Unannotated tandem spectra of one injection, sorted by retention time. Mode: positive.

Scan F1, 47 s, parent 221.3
73.6: 139
83.0: 68
84.2: 27
87.4: 34
87.4: 65
87.4: 34
108.0: 23
181.9: 25
183.6: 33
196.3: 30
196.5: 42
196.5: 51
196.5: 93
196.6: 83
196.6: 334
196.7: 103
196.7: 30
201.9: 179
202.0: 567
202.1: 165
202.3: 33
221.3: 999

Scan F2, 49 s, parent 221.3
73.6: 175
83.0: 57
87.4: 33
87.4: 60
87.4: 35
115.7: 27
140.6: 29
176.1: 27
183.6: 28
196.5: 93
196.6: 64
196.6: 53
196.6: 326
196.6: 44
196.7: 65
196.7: 93
196.7: 47
201.9: 149
202.0: 570
202.1: 148
211.1: 28
221.3: 999

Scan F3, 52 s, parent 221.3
73.6: 167
83.0: 59
87.1: 28
87.4: 66
94.1: 21
111.1: 26
140.6: 29
183.2: 29
196.5: 33
196.5: 113
196.6: 322
196.7: 96
201.9: 172
202.0: 567
221.3: 999

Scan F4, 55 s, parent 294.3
73.6: 173
83.0: 55
87.4: 79
87.4: 30
151.2: 30
183.6: 41
196.5: 42
196.5: 34
196.5: 93
196.6: 75
196.6: 324
196.7: 66
196.7: 110
201.8: 36
201.9: 162
202.0: 581
202.1: 159
221.3: 49
221.3: 999
221.3: 38
282.0: 29
294.3: 486

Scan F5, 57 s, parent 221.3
54.0: 20
62.0: 27
73.6: 94
83.0: 64
87.4: 72
102.1: 24
102.8: 25
161.0: 25
166.1: 22
166.9: 23
175.1: 25
183.2: 28
183.6: 37
196.5: 93
196.6: 331
196.7: 106
201.6: 31
202.0: 550
202.1: 160
221.3: 999

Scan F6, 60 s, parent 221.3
73.6: 126
73.6: 44
83.0: 51
86.0: 26
87.4: 45
87.4: 32
97.3: 26
108.5: 25
127.8: 26
183.6: 41
195.2: 25
196.5: 96
196.6: 71
196.6: 309
196.7: 47
196.7: 109
201.9: 159
202.0: 550
202.1: 172
221.3: 41
221.3: 999
221.4: 33

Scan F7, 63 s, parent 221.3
53.2: 27
73.6: 161
73.6: 61
83.0: 57
87.4: 44
87.4: 80
87.4: 30
101.4: 27
113.3: 26
183.0: 24
194.1: 24
196.5: 102
196.6: 69
196.6: 34
196.6: 318
196.7: 45
196.7: 92
196.7: 31
201.9: 146
202.0: 556
202.1: 149
221.3: 999

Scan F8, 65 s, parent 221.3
52.8: 25
53.8: 25
70.3: 26
73.6: 148
80.0: 25
81.4: 25
83.0: 65
87.4: 44
87.4: 55
87.4: 33
144.6: 25
175.2: 25
196.5: 106
196.6: 71
196.6: 322
196.7: 46
196.7: 97
196.8: 31
201.9: 162
202.0: 566
202.1: 152
221.3: 999

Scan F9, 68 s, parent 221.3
73.6: 69
73.6: 134
73.6: 52
79.3: 30
82.5: 27
83.0: 73
87.4: 40
87.4: 58
89.9: 27
124.8: 27
183.6: 33
196.5: 43
196.5: 104
196.6: 83
196.6: 324
196.7: 44
196.7: 96
201.9: 161
202.0: 559
202.1: 169
221.3: 52
221.3: 999

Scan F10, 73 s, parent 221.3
68.7: 24
73.6: 164
73.6: 31
83.0: 56
87.4: 53
87.4: 43
95.0: 24
101.9: 23
118.3: 25
183.6: 31
196.5: 38
196.5: 116
196.6: 84
196.6: 34
196.6: 320
196.7: 61
196.7: 120
201.9: 166
202.0: 575
202.1: 147
213.0: 27
221.3: 999

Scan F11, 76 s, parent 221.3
73.6: 178
75.7: 24
83.0: 58
87.4: 67
140.5: 30
170.5: 26
180.5: 24
196.5: 91
196.6: 328
196.7: 96
198.2: 29
202.0: 544
221.3: 999

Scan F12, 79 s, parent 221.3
73.6: 163
83.0: 52
87.4: 56
134.7: 28
158.3: 30
162.1: 27
183.6: 39
196.5: 103
196.6: 308
196.7: 108
201.9: 182
202.0: 579
221.3: 999

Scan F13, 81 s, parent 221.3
73.6: 78
73.6: 118
83.0: 52
86.0: 30
87.4: 29
87.4: 72
87.4: 46
89.9: 29
140.5: 28
169.1: 28
183.6: 34
196.5: 47
196.5: 104
196.6: 69
196.6: 323
196.7: 51
196.7: 103
196.7: 32
201.9: 167
202.0: 581
202.1: 156
221.3: 999

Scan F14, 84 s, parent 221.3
59.7: 24
67.8: 24
73.6: 138
83.0: 60
87.4: 48
87.4: 79
87.4: 41
88.0: 25
117.0: 23
166.7: 29
183.5: 44
196.5: 30
196.5: 95
196.6: 77
196.6: 29
196.6: 325
196.7: 56
196.7: 104
201.9: 150
202.0: 572
202.1: 160
221.3: 999

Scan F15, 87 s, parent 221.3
72.0: 24
73.6: 150
83.0: 54
87.4: 71
89.3: 32
118.0: 24
124.9: 19
133.0: 22
177.9: 27
182.8: 32
183.5: 39
196.5: 102
196.6: 324
196.7: 95
201.9: 143
202.0: 575
202.1: 138
221.3: 999

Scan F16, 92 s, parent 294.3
73.6: 164
83.0: 57
87.4: 39
87.4: 65
87.4: 35
93.5: 25
128.2: 24
183.1: 25
183.5: 30
196.5: 37
196.5: 114
196.6: 90
196.6: 314
196.7: 74
196.7: 101
196.7: 37
201.9: 136
202.0: 550
202.1: 147
221.3: 999
247.0: 25
294.3: 479

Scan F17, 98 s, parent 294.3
73.6: 29
73.6: 141
83.0: 52
87.4: 32
87.4: 66
95.8: 29
140.5: 35
142.7: 28
196.5: 28
196.5: 104
196.5: 30
196.6: 75
196.6: 343
196.7: 39
196.7: 117
201.9: 165
202.0: 564
202.1: 164
221.3: 85
221.3: 999
294.2: 430
294.3: 129

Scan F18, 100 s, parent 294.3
73.6: 172
83.0: 53
87.4: 39
87.4: 70
87.4: 29
92.6: 27
95.5: 30
136.7: 27
140.5: 29
196.5: 111
196.6: 79
196.6: 321
196.7: 44
196.7: 126
201.9: 154
202.0: 575
202.1: 160
202.1: 30
221.3: 999
221.4: 35
272.5: 27
294.3: 485

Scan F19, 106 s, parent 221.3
73.6: 40
73.6: 132
73.6: 62
78.5: 33
79.5: 28
83.0: 47
87.4: 77
114.9: 32
119.4: 28
140.5: 29
145.1: 32
196.5: 102
196.6: 77
196.6: 309
196.7: 48
196.7: 106
201.9: 131
202.0: 559
202.1: 151
221.3: 70
221.3: 999
221.3: 50

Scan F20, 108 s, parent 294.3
73.6: 27
73.6: 144
83.0: 58
87.4: 39
87.4: 71
89.9: 30
158.4: 28
163.7: 26
196.5: 112
196.6: 68
196.6: 325
196.7: 64
196.7: 97
201.9: 151
202.0: 577
202.1: 145
202.2: 27
221.3: 999
221.4: 30
262.4: 26
294.3: 28
294.3: 430

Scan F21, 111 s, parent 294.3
83.0: 51
87.4: 28
87.4: 61
87.4: 34
87.4: 27
140.5: 31
140.5: 29
182.6: 27
183.5: 39
196.5: 124
196.6: 77
196.6: 319
196.7: 67
196.7: 119
196.8: 30
201.9: 172
202.0: 565
202.1: 170
211.4: 27
221.3: 999
294.2: 35
294.3: 466

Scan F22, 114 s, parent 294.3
83.0: 56
87.4: 32
87.4: 74
114.4: 28
139.1: 28
183.3: 31
183.5: 30
196.5: 90
196.6: 81
196.6: 55
196.6: 330
196.7: 51
196.7: 114
196.7: 38
196.8: 27
201.9: 141
202.0: 576
202.1: 140
202.2: 28
221.3: 999
258.0: 27
294.3: 411

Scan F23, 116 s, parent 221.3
73.3: 27
73.6: 135
74.0: 26
76.0: 24
83.0: 62
87.4: 66
90.0: 27
183.5: 31
196.5: 33
196.5: 90
196.6: 310
196.7: 100
202.0: 556
221.3: 999

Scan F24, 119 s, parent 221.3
62.0: 20
65.1: 21
73.6: 160
77.1: 23
83.0: 60
87.4: 72
89.9: 24
106.0: 22
108.9: 22
126.0: 29
128.2: 30
128.8: 24
175.2: 22
183.2: 22
196.5: 101
196.6: 338
196.7: 101
201.9: 150
202.0: 569
202.1: 144
221.3: 999

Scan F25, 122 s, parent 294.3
74.9: 24
83.0: 58
87.4: 73
113.1: 23
143.9: 26
146.1: 28
183.5: 38
196.5: 85
196.6: 330
202.0: 552
202.3: 36
221.3: 999
250.7: 28
294.3: 430

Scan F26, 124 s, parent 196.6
55.3: 490
73.6: 94
73.6: 474
73.6: 184
83.0: 191
86.9: 77
87.4: 197
87.4: 93
92.0: 66
104.4: 78
107.9: 71
120.0: 77
138.9: 71
180.3: 73
183.4: 110
196.5: 290
196.6: 228
196.6: 97
196.6: 999
196.6: 95
196.7: 176
196.7: 317

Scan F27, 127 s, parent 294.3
73.6: 96
83.0: 47
87.4: 63
91.1: 26
134.9: 22
148.7: 26
183.4: 34
186.3: 25
196.5: 98
196.6: 317
196.7: 103
201.9: 157
202.0: 569
202.1: 159
221.3: 999
294.3: 314

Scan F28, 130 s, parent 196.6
55.3: 510
60.0: 64
73.6: 515
80.4: 87
83.0: 194
87.4: 182
87.4: 93
98.9: 77
138.8: 80
140.5: 90
177.7: 83
182.9: 84
183.5: 100
196.5: 110
196.5: 316
196.6: 259
196.6: 101
196.6: 999
196.6: 177
196.7: 293

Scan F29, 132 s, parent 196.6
55.3: 517
58.9: 76
67.9: 92
73.6: 136
73.6: 540
73.6: 129
83.0: 195
87.4: 115
87.4: 223
87.4: 89
108.0: 75
116.7: 87
133.8: 77
144.7: 84
162.2: 85
196.5: 85
196.5: 375
196.5: 219
196.6: 999
196.6: 256
196.7: 293
196.7: 108

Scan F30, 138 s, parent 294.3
73.6: 177
83.0: 62
87.4: 64
89.9: 26
142.1: 26
149.4: 26
156.9: 23
182.8: 27
196.5: 90
196.6: 328
196.7: 90
202.0: 565
211.4: 22
221.3: 41
221.3: 999
239.2: 26
294.3: 488

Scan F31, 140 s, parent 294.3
73.6: 128
83.0: 53
87.4: 55
118.1: 23
183.2: 25
183.4: 36
196.5: 30
196.5: 91
196.6: 304
196.7: 103
201.9: 155
202.0: 542
221.3: 999
275.8: 24
285.6: 26
286.3: 23
294.3: 449

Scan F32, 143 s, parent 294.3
73.6: 90
73.6: 128
83.0: 60
87.4: 60
89.7: 26
93.3: 28
158.2: 27
183.5: 31
196.5: 88
196.6: 75
196.6: 305
196.6: 41
196.7: 49
196.7: 111
201.9: 178
202.0: 27
202.0: 560
202.0: 29
202.1: 146
221.3: 999
294.3: 436
294.4: 30

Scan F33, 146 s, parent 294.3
73.6: 112
79.0: 22
83.0: 59
87.4: 65
133.1: 22
170.8: 25
183.5: 37
196.5: 106
196.6: 322
196.7: 104
202.0: 564
221.3: 999
294.3: 377

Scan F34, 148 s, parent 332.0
83.0: 57
84.1: 29
85.0: 25
87.4: 67
117.3: 27
183.3: 38
196.5: 114
196.6: 328
196.7: 111
196.8: 21
197.1: 22
202.0: 562
221.3: 999
286.6: 25
294.3: 480
301.0: 22
312.1: 39
332.0: 173

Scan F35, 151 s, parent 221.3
50.7: 27
73.6: 140
74.0: 21
80.1: 24
83.0: 55
87.4: 80
103.1: 22
135.0: 27
140.1: 25
183.5: 39
196.5: 100
196.6: 333
196.7: 105
202.0: 561
221.3: 999

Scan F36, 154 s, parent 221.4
63.6: 27
71.9: 24
73.6: 132
83.0: 61
87.3: 28
87.4: 63
89.7: 27
158.4: 29
196.5: 112
196.6: 317
196.7: 85
202.0: 577
221.3: 999

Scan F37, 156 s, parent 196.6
55.3: 558
66.2: 77
73.1: 79
73.6: 79
73.6: 85
73.6: 563
83.0: 157
83.9: 72
87.4: 114
87.4: 238
87.4: 125
89.9: 73
99.5: 89
163.9: 77
196.5: 96
196.5: 304
196.6: 266
196.6: 999
196.7: 146
196.7: 352

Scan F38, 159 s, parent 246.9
62.0: 21
73.6: 151
83.0: 55
87.4: 72
95.9: 21
98.9: 23
164.4: 35
182.9: 26
183.5: 44
196.5: 94
196.6: 313
196.7: 94
202.0: 565
221.3: 999

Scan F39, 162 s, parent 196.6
51.6: 74
55.3: 550
73.6: 452
83.0: 175
85.5: 80
87.4: 102
87.4: 102
87.4: 187
87.4: 125
101.3: 75
148.2: 66
157.2: 67
183.5: 87
196.5: 84
196.5: 311
196.6: 203
196.6: 999
196.7: 245
196.7: 292

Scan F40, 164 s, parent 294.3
73.6: 169
83.0: 51
87.4: 76
95.2: 29
113.2: 26
182.8: 23
183.5: 29
196.5: 109
196.6: 330
196.7: 105
201.9: 172
202.0: 568
202.1: 176
221.3: 999
294.3: 492

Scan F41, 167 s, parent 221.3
72.8: 26
73.6: 160
83.0: 50
87.4: 63
87.4: 30
105.9: 29
108.9: 27
131.9: 25
161.3: 26
173.5: 29
183.3: 28
196.5: 43
196.5: 91
196.6: 81
196.6: 305
196.7: 69
196.7: 95
196.8: 29
201.9: 137
202.0: 571
202.1: 146
221.3: 999

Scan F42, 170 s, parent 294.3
73.6: 143
74.0: 25
83.0: 69
87.4: 70
123.6: 27
125.3: 24
140.2: 23
183.4: 39
187.9: 23
196.5: 100
196.6: 324
198.2: 27
202.0: 549
221.3: 999
270.8: 23
294.3: 388

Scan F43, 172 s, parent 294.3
71.1: 21
73.6: 99
83.0: 48
87.4: 79
122.6: 25
138.0: 27
170.8: 22
184.7: 27
196.5: 102
196.6: 318
196.7: 118
202.0: 555
204.8: 30
210.9: 21
221.3: 999
294.3: 321

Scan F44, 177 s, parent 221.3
73.6: 103
83.0: 64
87.4: 67
99.1: 32
104.1: 26
166.8: 31
183.4: 39
196.5: 110
196.6: 331
196.7: 113
201.0: 23
201.9: 143
202.0: 549
214.8: 23
221.3: 999

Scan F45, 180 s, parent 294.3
73.6: 157
83.0: 49
87.4: 29
87.4: 62
87.4: 41
107.7: 25
128.0: 26
140.5: 26
183.3: 40
196.5: 31
196.5: 109
196.6: 73
196.6: 346
196.7: 55
196.7: 105
197.0: 29
201.9: 156
202.0: 568
202.1: 180
221.3: 999
294.3: 483
294.3: 30

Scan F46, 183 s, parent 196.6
55.3: 484
67.0: 74
71.8: 90
73.6: 479
83.0: 138
87.4: 119
87.4: 213
87.4: 117
89.6: 86
128.0: 68
137.0: 87
183.3: 90
183.5: 93
196.5: 325
196.6: 267
196.6: 88
196.6: 999
196.6: 221
196.7: 347
196.7: 101

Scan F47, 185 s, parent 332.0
83.0: 54
87.4: 81
88.9: 26
139.3: 27
183.3: 36
196.5: 99
196.6: 319
196.7: 112
201.6: 26
202.0: 576
221.3: 999
244.3: 24
274.8: 24
279.1: 25
294.3: 470
312.1: 43
332.0: 188

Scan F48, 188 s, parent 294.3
73.6: 149
83.0: 60
87.4: 35
87.4: 65
87.4: 34
171.6: 30
177.9: 25
183.5: 39
196.5: 101
196.6: 59
196.6: 328
196.6: 44
196.7: 110
196.8: 26
201.9: 151
202.0: 572
202.0: 30
202.1: 154
205.9: 26
221.3: 999
271.4: 28
294.3: 467

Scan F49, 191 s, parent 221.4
73.6: 160
73.6: 27
79.7: 25
83.0: 63
87.4: 69
87.4: 40
100.6: 24
114.5: 27
183.1: 28
183.5: 29
196.5: 104
196.6: 72
196.6: 347
196.7: 73
196.7: 100
196.8: 39
201.9: 159
202.0: 553
202.1: 141
206.8: 27
221.3: 999
221.4: 44

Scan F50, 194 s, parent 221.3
73.6: 124
73.6: 67
73.6: 52
83.0: 62
87.4: 35
87.4: 75
87.4: 59
142.6: 28
183.5: 33
196.5: 35
196.5: 98
196.6: 81
196.6: 325
196.6: 68
196.7: 108
196.8: 26
197.6: 29
201.9: 149
202.0: 564
202.1: 147
202.2: 27
221.3: 999

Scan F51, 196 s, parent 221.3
73.6: 119
83.0: 49
87.4: 75
128.0: 27
140.3: 27
166.0: 24
183.5: 39
196.5: 108
196.6: 315
196.7: 107
201.9: 168
202.0: 563
221.3: 999

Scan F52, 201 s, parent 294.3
73.6: 139
83.0: 59
87.4: 66
89.9: 26
124.7: 25
138.8: 25
152.1: 26
183.4: 28
196.5: 97
196.6: 327
196.7: 112
201.6: 33
202.0: 566
221.3: 999
248.3: 28
257.5: 25
294.3: 464

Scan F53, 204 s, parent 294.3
73.6: 60
73.6: 156
83.0: 57
87.4: 34
87.4: 51
87.4: 28
183.4: 31
193.0: 27
196.5: 40
196.5: 103
196.6: 76
196.6: 333
196.6: 41
196.7: 60
196.7: 83
201.9: 139
202.0: 576
202.1: 152
221.3: 999
249.7: 35
294.3: 60
294.3: 472

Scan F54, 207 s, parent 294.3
78.2: 24
83.0: 63
87.4: 31
87.4: 69
87.4: 27
111.5: 25
116.9: 27
120.0: 32
177.8: 25
193.4: 25
196.5: 31
196.5: 92
196.6: 101
196.6: 313
196.7: 74
196.7: 108
201.9: 149
202.0: 59
202.0: 548
202.1: 156
221.3: 999
294.4: 386

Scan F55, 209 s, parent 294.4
73.6: 123
83.0: 50
87.4: 31
87.4: 70
87.4: 36
170.9: 27
183.4: 32
196.1: 29
196.5: 101
196.6: 89
196.6: 334
196.7: 67
196.7: 102
196.7: 28
201.9: 167
202.0: 556
202.1: 165
221.3: 999
221.4: 41
256.6: 28
294.3: 430
294.3: 135

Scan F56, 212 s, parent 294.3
73.6: 144
78.4: 29
83.0: 50
87.4: 70
87.4: 39
89.9: 29
99.0: 22
136.1: 26
183.5: 29
196.5: 103
196.6: 323
196.7: 99
202.0: 582
221.3: 999
294.3: 469

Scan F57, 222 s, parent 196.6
55.3: 525
56.9: 73
59.8: 79
73.6: 372
83.0: 198
87.4: 197
89.9: 100
171.1: 71
182.8: 98
183.5: 104
193.9: 80
196.5: 343
196.6: 999
196.7: 337

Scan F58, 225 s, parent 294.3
72.6: 26
73.6: 152
83.0: 67
87.4: 66
87.4: 36
144.1: 29
183.5: 39
196.5: 89
196.6: 317
196.7: 109
201.9: 163
202.0: 562
202.1: 165
221.3: 999
281.1: 22
288.8: 24
294.3: 449

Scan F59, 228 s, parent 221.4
52.9: 21
55.9: 19
61.9: 25
73.6: 151
75.9: 30
83.0: 51
87.4: 41
88.0: 25
157.6: 30
177.2: 22
196.5: 91
196.6: 316
196.7: 98
202.0: 575
221.3: 999

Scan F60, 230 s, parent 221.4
52.9: 23
58.0: 19
73.1: 23
73.6: 111
81.9: 21
83.0: 61
87.4: 77
183.5: 29
196.5: 102
196.6: 317
196.7: 105
201.9: 138
202.0: 560
221.3: 999

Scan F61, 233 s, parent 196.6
55.0: 68
55.3: 595
62.4: 89
73.6: 521
83.0: 186
87.4: 242
87.4: 98
88.5: 85
138.0: 94
139.9: 72
182.7: 82
183.5: 117
196.5: 101
196.5: 95
196.5: 303
196.6: 246
196.6: 999
196.6: 86
196.7: 196
196.7: 393

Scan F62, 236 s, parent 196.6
55.3: 563
73.6: 487
83.0: 188
87.4: 147
89.9: 75
90.9: 78
93.1: 71
118.8: 76
146.5: 82
183.5: 110
196.5: 296
196.6: 999
196.7: 329

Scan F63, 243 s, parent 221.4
73.6: 98
73.6: 28
73.6: 90
83.0: 50
87.4: 52
87.4: 72
96.0: 26
97.2: 25
185.9: 26
186.8: 25
196.5: 110
196.6: 59
196.6: 317
196.6: 30
196.7: 44
196.7: 106
201.9: 153
202.0: 36
202.0: 558
202.0: 26
202.1: 149
221.3: 999

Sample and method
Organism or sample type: Actinomycetes
Dataset: T ISH SEVEN STRAIN MODELLING
MassIVE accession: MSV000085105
